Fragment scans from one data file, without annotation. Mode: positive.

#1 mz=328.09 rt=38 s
(164.083, 45)
(266.058, 55)
(282.053, 36)
(282.089, 191)
(283.060, 234)
(295.061, 56)
(297.076, 60)
(298.084, 36)
(299.092, 1000)
(311.056, 282)
(311.092, 50)
(312.063, 778)
(313.071, 141)
(325.071, 29)

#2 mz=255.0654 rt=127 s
(121.028, 34)
(137.023, 81)
(145.028, 40)
(165.069, 46)
(171.080, 29)
(181.065, 112)
(199.075, 58)
(209.059, 54)
(213.054, 1000)
(226.062, 665)
(227.070, 165)
(237.055, 41)
(238.062, 34)
(255.065, 562)

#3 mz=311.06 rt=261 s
(165.018, 51)
(241.050, 30)
(265.050, 91)
(266.057, 235)
(281.045, 139)
(282.052, 43)
(282.089, 52)
(283.060, 1000)
(294.052, 52)
(295.060, 103)
(296.068, 40)
(307.024, 23)
(309.039, 35)

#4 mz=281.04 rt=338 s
(145.028, 71)
(197.060, 46)
(211.039, 48)
(225.055, 49)
(235.039, 25)
(237.055, 281)
(238.063, 24)
(239.034, 28)
(251.034, 29)
(253.050, 1000)
(254.057, 350)
(266.058, 41)
(267.065, 188)

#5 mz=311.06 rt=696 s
(165.018, 50)
(241.050, 29)
(265.050, 92)
(266.057, 234)
(281.045, 139)
(282.052, 44)
(283.060, 1000)
(294.052, 51)
(295.060, 57)
(307.024, 23)
(309.039, 35)

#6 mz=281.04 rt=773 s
(145.028, 70)
(197.060, 46)
(211.039, 49)
(225.055, 50)
(235.039, 24)
(237.055, 279)
(239.034, 27)
(251.034, 26)
(253.049, 1000)
(254.057, 379)

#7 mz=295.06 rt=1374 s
(193.064, 25)
(197.060, 31)
(211.076, 61)
(221.060, 135)
(225.054, 29)
(239.070, 240)
(241.050, 65)
(249.054, 189)
(256.035, 28)
(265.049, 79)
(266.057, 67)
(267.065, 1000)
(268.036, 31)
(277.049, 110)

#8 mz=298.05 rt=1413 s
(87.023, 46)
(140.852, 36)
(157.137, 47)
(183.140, 40)
(199.109, 39)
(242.057, 139)
(255.065, 86)
(267.065, 57)
(269.081, 104)
(270.052, 1000)
(273.968, 40)
(283.120, 36)
(283.316, 36)
(298.049, 45)

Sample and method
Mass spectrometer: LTQ Orbitrap
Run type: standard
Material: polyphenol standard compound
Extract: 75% methanol with 0.1% formic acid
Title: MSn study of polyphenol standards
